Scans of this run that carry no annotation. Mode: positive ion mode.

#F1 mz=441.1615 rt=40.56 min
strong (>30%): 99.0790 352.1460
medium (5-30%): 356.8011 381.2331
weak (<5%): 159.0201 371.0260

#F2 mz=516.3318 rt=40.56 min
strong (>30%): 102.1050
medium (5-30%): 84.9740 88.0670 119.0481 121.0021 184.1001 201.9621 327.2520 355.0070 355.3671 404.2861 414.6501 460.2820
weak (<5%): 69.9670 87.0310 89.1260 123.0880 128.9970 224.9111 314.2050 415.1851 427.7621 498.3650

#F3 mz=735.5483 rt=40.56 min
strong (>30%): 184.0921 735.5590
medium (5-30%): 85.9660 185.0750
weak (<5%): 87.0391 95.0590 337.3940 367.0850 717.6450

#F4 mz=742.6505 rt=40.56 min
strong (>30%): 184.0430
medium (5-30%): 453.7810 495.8450 510.8700 538.0060 570.6190
weak (<5%): 86.0910 469.0781 619.9371

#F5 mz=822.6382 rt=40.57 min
strong (>30%): 523.5421 524.5180 525.5240 548.5390 549.5161 576.5170 577.5460
medium (5-30%): 71.0831 81.0731 83.0991 95.0770 96.0470 97.0780 109.1281 111.1230 123.1310 137.0740 184.0830 211.1770 212.1790 239.2431 263.2281 264.2010 521.5751 522.5040 547.5230 550.5590 551.5800 575.5530 605.6490
weak (<5%): 82.0520 110.0990 121.1230 124.1171 135.0910 240.2250

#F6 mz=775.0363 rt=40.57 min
strong (>30%): 184.0690 314.3310 315.3030 425.8060 440.8800 467.7430 509.9360 513.9230 525.9060 541.9320 578.0021 605.0300 715.0330
medium (5-30%): 221.0471 315.6651 355.8940 382.8510 384.0070 397.8410 398.9431 399.9311 424.9420 440.0621 467.0171 468.1220 482.8730 509.1021 510.5641 512.8630 514.8121 535.8771 540.9820 551.8840 563.7521 590.9041 609.9230

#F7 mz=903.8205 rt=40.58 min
strong (>30%): 74.0620 93.0661 95.1150 184.0890 201.1471 265.2841 267.0970 285.1960 287.1281 339.2490 603.5770 623.5480 625.6721 628.4540
medium (5-30%): 74.9890 76.0511 81.0550 83.0700 91.0080 111.1140 119.0341 133.0751 173.1841 185.1621 189.2060 203.1160 299.0821 313.1890 355.0880 429.2360 549.5050 567.2910 601.6420 639.6430 649.6931 887.6200

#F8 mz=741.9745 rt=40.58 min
strong (>30%): 184.0860 410.7990 494.9850 509.8391 536.8901 618.9741
medium (5-30%): 85.0680 95.9820 125.0110 201.0090 355.6780 382.4370 383.2440 383.8680 397.7730 398.8370 439.9720 441.4611 452.6790 452.9870 467.9991 481.8230 510.2180 523.6801 535.8890 537.2661 537.5900 541.6470 552.8080 575.9690 577.1360 619.4090 653.8790 658.0450 723.7701 737.0160

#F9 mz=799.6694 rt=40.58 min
strong (>30%): 184.0090
medium (5-30%): 86.0421 102.0171
weak (<5%): 125.0420 185.0611 521.4250 543.4820

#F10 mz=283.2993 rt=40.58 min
strong (>30%): 88.0650 142.0421
medium (5-30%): 54.9551

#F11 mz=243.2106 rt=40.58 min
strong (>30%): 57.0321 67.0070 68.9930 81.0470 85.0070 93.0340 99.0750 102.0970 105.0311 107.0710 109.0930 113.1440 119.0161 120.9820 131.1030 133.0340 145.0331 147.1000 149.0950 161.0600 169.0520 173.0361 183.2020 185.1581 187.1230 201.0181 215.1130
medium (5-30%): 70.9740 79.0730 97.0260 111.0760 141.1621 154.9900 197.0811 198.9750 225.2850

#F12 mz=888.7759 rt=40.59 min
strong (>30%): 95.0080 183.9751 341.2931 342.2850 467.3070 577.5720 578.0640 605.5470 628.6440
medium (5-30%): 81.0540 82.9460 137.1701 206.1641 236.8141 239.1651 264.2201 277.1760 283.1060 339.2501 363.6690 437.6510 449.3021 493.1850 517.0760 523.4940 531.8410 555.3821 556.9150 557.5001 569.1270 576.7080 589.5731 632.8931 645.1770 649.5480 804.9710

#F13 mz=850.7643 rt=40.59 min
strong (>30%): 184.1030 550.4811 551.4821 552.5811 553.5291 575.5880 576.5400 577.4891 578.6090 579.5101 603.6160
medium (5-30%): 71.0010 73.9900 81.0190 81.9911 83.0230 95.0480 96.0540 110.1150 111.0240 121.0850 123.1191 124.1280 125.0790 136.0831 238.2511 263.0681 265.2180 548.4440 549.4790 549.8670 551.8571 574.4280 604.6000 605.2061 605.6130

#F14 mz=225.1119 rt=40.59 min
strong (>30%): 107.0240 120.0790
medium (5-30%): 68.9950 78.9631 81.0960 82.0441 84.9350 91.0711 95.1100 105.0450 105.9560 125.0221 147.0960 148.0040 152.1671 153.0970 180.1900 183.0250 198.0550
weak (<5%): 66.9930 71.0110 79.9990 83.0770 130.0270 133.1130 138.0200 141.9241 155.0381 165.9110 170.0821 181.0980 208.1960 209.9860

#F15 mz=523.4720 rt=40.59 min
strong (>30%): 56.9701 71.0800 81.0240 85.0871 95.0581 109.1010 184.0270
medium (5-30%): 58.0170 67.0030 69.0581 72.0070 86.0391 96.0920 110.1140 111.0510 123.1380 124.0690 137.0371 138.1410 211.2130 212.1900 239.1760 240.1911 506.4570
weak (<5%): 84.1140 98.1290 112.0440 125.1080 151.0240 370.8560 398.7170

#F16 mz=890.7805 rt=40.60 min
strong (>30%): 88.0831 575.5830 577.5090
medium (5-30%): 104.0060 148.9331 239.2571 603.5280 622.7321 659.9250
weak (<5%): 81.0250 95.0610 97.0350 108.9730 121.0601 135.1100 264.3200 265.1960 553.7560 560.5680 578.2881 591.7940 593.8521 622.3491 634.0470 843.4100

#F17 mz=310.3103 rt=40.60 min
strong (>30%): 57.0290 59.0911 101.0051
medium (5-30%): 54.9180 60.0230 69.0140 72.0610 83.1050 85.0520 87.1001 87.9531 95.0740 100.0050 107.0450 109.1071 111.1400 115.0750 121.0980 123.0760 135.1520 139.0600 149.0080 176.1400 180.9621 191.0601 203.0690 207.9531 212.2180 233.1391 249.9250 265.2160 293.0861
weak (<5%): 67.0400 142.0180 179.0591 205.2541

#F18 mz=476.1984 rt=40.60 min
strong (>30%): 142.1190 148.9890 150.8580 166.9471 167.9311 202.1470 221.0770 222.0410 223.0381 224.0351 225.0120 226.0680 227.9880 238.8830 240.0510 241.0320 296.0370 297.0780 298.1971 299.9040 301.0900 302.0630 372.1090
medium (5-30%): 123.1560 150.0580 168.9940 184.1051 227.0000 239.2961 242.0710 284.0640 285.2340 370.1000 371.1591 412.4051 426.0940

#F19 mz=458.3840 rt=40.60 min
strong (>30%): 88.0270 127.0950 181.1081 202.9611 308.2700
medium (5-30%): 57.0241 74.0921 85.0050 123.0720 131.1481 139.1820 153.0641 164.9490 184.9511 194.1271 199.0380 201.7890 202.2010 207.7990 311.1800 315.1211 339.3950 352.2511 358.6620 388.0100 398.1360 402.1111 416.9280 423.2601
weak (<5%): 129.0280 133.1470 147.0910 247.0690 274.2530 283.3350 426.3071

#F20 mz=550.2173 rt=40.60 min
strong (>30%): 384.7200 426.8810 468.7950
medium (5-30%): 221.0680 227.0901 239.0380 240.1050 240.9731 356.9870 372.1460 510.8930
weak (<5%): 149.9310 221.9460 223.1900 224.9710 226.0020 242.0180 298.1080 301.0611 371.2141 441.0270 497.2950

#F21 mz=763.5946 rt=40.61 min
strong (>30%): 184.1250 185.0350
medium (5-30%): 185.9850 286.3580

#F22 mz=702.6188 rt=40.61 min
strong (>30%): 184.0480
medium (5-30%): 81.0100 89.0450 125.0480 133.0330 161.0811 185.0321 229.1651 259.1350 301.8060 313.3580 339.1521 369.4070 381.3600 383.4110 383.7550 509.6930 574.3671
weak (<5%): 69.0070 102.0740 109.0911 123.8870 145.0181 174.8980 177.1360 206.8971 224.9380 296.0400 383.1040 493.4731 535.8770 539.4040 551.7081 561.4340 617.2450 629.4410

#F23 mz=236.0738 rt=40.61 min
strong (>30%): 56.9921 95.0031 140.9890 180.1400 219.0280
medium (5-30%): 55.9020 58.0310 59.0450 77.0860 102.0170 104.0060 104.9811 109.0580 132.9690 179.1261 218.2371
weak (<5%): 68.9330 71.0141 74.0521 81.0750 109.9920 120.9981 162.8790 173.0981 176.9890 220.0001

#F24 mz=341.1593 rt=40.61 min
strong (>30%): 73.0350 91.0600 98.9781 325.0440
medium (5-30%): 55.0760 56.9111 71.0310
weak (<5%): 67.0491 75.0870 80.9900 84.9850 97.0520 123.0570 298.9630 323.1550

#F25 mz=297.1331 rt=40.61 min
strong (>30%): 224.9341 227.0610
medium (5-30%): 56.9040 68.9980 70.9930 72.9540 75.0480 81.0530 82.9821 91.0130 93.0380 95.0251 97.0411 109.0550 111.0471 139.0961 226.0141 229.1120 279.0760 281.1280 283.1140
weak (<5%): 66.9580 74.0171 79.0561 99.1160 107.0480 123.0571 125.0110 133.1010 137.0080 209.2190 215.0850 227.7990 266.9930

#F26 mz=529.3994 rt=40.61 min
strong (>30%): 104.1370 184.0620 512.4291
medium (5-30%): 86.0141 102.1380 103.0620 184.9730 369.1780 495.2530
weak (<5%): 81.0150 127.1171 202.1130 259.1010 302.3710 327.2030 385.6640 386.0830 389.3240 453.3451 471.0600 502.2340 513.5021 526.5880

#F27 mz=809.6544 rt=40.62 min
strong (>30%): 184.0891
medium (5-30%): 86.0160 185.0251 626.6011 750.6310
weak (<5%): 146.9861

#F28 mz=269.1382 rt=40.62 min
strong (>30%): 55.0220 56.9961 71.0820 99.0130 100.0250 158.1660
medium (5-30%): 55.9571 57.9580 68.9540 80.9840 82.0221 83.0380 86.8730 88.0811 88.9320 95.1111 97.8621 105.0380 109.1111 116.0981 121.0500 125.0201 126.0810 145.1310 153.9921 168.1801 178.0521 194.9740 196.1070 209.9700 214.0470 216.9900 226.0931 227.9811
weak (<5%): 122.0190 241.0950

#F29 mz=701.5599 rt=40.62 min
strong (>30%): 184.1050
medium (5-30%): 72.9520 85.9431 89.0700 135.1790 175.1631 185.1120 221.1321 224.9621 227.1721 241.0430 245.1421 297.1781 299.0870 369.3491 371.0500 381.2930 530.6570
weak (<5%): 66.9980 80.9430 101.0970 149.0460 151.0291 161.0150 169.0421 177.0530 242.0880 295.0301 298.1210 338.0570 369.6941 373.1620 467.2360 496.1750 543.1050 574.7420

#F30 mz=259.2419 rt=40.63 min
strong (>30%): 55.0250 56.9171 83.0490 95.0961 100.9570 107.0141 119.1090 121.0200 123.0670 128.9731 133.1250 147.0710 161.0270 175.1920 217.1910
medium (5-30%): 58.0110 58.9811 69.0131 71.0520 85.0081 86.9260 91.0090 93.0120 97.1321 99.0171 100.0880 105.0060 108.9310 117.1450 135.0740 157.1020 171.0231 174.8300 201.0450 203.1771 213.1740

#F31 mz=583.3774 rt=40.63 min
strong (>30%): 102.1300 123.0980 202.2170 216.1480 334.6830 391.7750 476.5110 527.2830
medium (5-30%): 80.9000 84.1100 95.0700 130.9801 154.9840 201.8240 284.2921 303.2860 305.9160 355.1201 356.8780 375.7860 383.2330 385.1170 399.2060 413.1180 418.3130 424.7470 427.2870 428.0570 432.9740 456.3660 466.2161 471.2430 476.1950 499.4980 520.5360 523.4020

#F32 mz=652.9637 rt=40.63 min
strong (>30%): 513.9060 528.9481 532.0520 555.9560
medium (5-30%): 184.0430 202.2391 374.9950 385.7610 394.3660 403.0060 428.8161 429.6680 430.0370 445.2561 445.7120 446.2321 448.4630 471.8101 475.7240 480.8511 484.7140 485.8190 486.7301 492.7220 495.0361 502.7620 504.8020 521.9340 537.9990 550.6330 553.9000 564.8000 571.7720 587.8670 588.1770 614.1810

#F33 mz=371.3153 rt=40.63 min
strong (>30%): 72.9560 91.0570 285.0510 287.0210 355.1291 357.1111
medium (5-30%): 56.9560 73.9600 74.9660 92.0380 93.0480 97.0490 101.1060 102.0311 110.9691 113.0500 123.1131 128.9380 130.0381 147.0840 149.0511 150.8540 169.0520 177.0490 187.1831 268.8880 270.8100 271.1810 285.9250 298.2621 301.0651 303.0940 305.0060 359.3690 359.8221 360.1490

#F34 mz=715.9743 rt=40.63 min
strong (>30%): 369.3520 370.4311 426.7350
medium (5-30%): 81.0540 95.1230 135.1010 147.0381 149.0860 161.1080 162.1201 175.1100 215.2000 243.2330 244.1560 259.1200 356.7940 384.7430 399.7980 441.7540 468.7981 483.8231 510.8481 514.8881 521.8100 542.9011 563.9120 564.8430 578.9660 591.9690 606.0820
weak (<5%): 121.0720 133.0490 203.1640 258.1370 400.8210 472.7960

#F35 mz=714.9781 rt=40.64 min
strong (>30%): 369.4160
medium (5-30%): 95.0490 109.0270 135.1440 147.0940 161.0701 175.1780 189.1340 243.1660 383.8080 467.8610 509.8720 577.9510
weak (<5%): 81.0620 111.1510 121.1551 149.0571 203.1740 215.1940 233.2291 259.1411 425.9750 482.8720 541.8850 604.9680

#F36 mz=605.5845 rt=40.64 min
strong (>30%): 299.2090 346.3670 570.5460
medium (5-30%): 67.0310 71.0580 80.9821 83.0880 84.9851 95.1200 96.1141 97.0701 109.0450 110.9250 121.0440 123.1000 134.9190 254.3191 264.2511 265.2500 541.9280
weak (<5%): 68.9490 98.0421 110.0800 137.0340 161.1941 167.0260 225.0880 415.4810 429.6560 430.7180 498.1230 512.7630

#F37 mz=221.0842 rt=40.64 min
strong (>30%): 148.9971
medium (5-30%): 56.9691 69.0371 73.0810 74.9830 91.0800 92.9780 121.0311 177.0260 209.0660
weak (<5%): 44.9250 74.0620 91.9250 97.0330 98.9461 107.0330 111.1490 123.0590 135.0670 138.9690 163.1190 167.0071 181.1930

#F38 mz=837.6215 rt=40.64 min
strong (>30%): 184.0040
medium (5-30%): 185.0670 654.5580 778.7160
weak (<5%): 80.9641 121.0340

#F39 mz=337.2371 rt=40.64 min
strong (>30%): 87.0551 94.9341 175.0141 221.0540 249.1390 277.1260
medium (5-30%): 56.9461 58.9630 67.0650 71.0610 80.9960 82.9530 96.9931 109.0800 110.9670 118.9831 121.1140 122.9020 132.9921 137.0240 159.0360 161.1040 163.0741 173.0670 177.1361 187.1560 189.1741 192.9620 203.1060 217.0890 231.2330 239.1250 259.0410 301.3520 309.0770 319.1161

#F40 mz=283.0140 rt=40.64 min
strong (>30%): 88.1031 142.0670
medium (5-30%): 54.9141

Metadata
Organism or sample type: Homo sapiens
Instrument: Orbitrap Eclipse
Study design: Lipidomics of NIST SRM 1950 reference plasma was used to test a capillary LC/nanoelectrospray method on an Orbitrap Tribrid instrument. MS/MS acquisition in the Orbitrap analyzer was compared with acquisition in the quadrupole linear ion trap (QLT), each in triplicate.
Preparation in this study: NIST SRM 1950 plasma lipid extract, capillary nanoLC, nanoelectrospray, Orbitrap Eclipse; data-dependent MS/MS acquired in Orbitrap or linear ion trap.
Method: MS/MS in quadrupole linear ion trap
Material: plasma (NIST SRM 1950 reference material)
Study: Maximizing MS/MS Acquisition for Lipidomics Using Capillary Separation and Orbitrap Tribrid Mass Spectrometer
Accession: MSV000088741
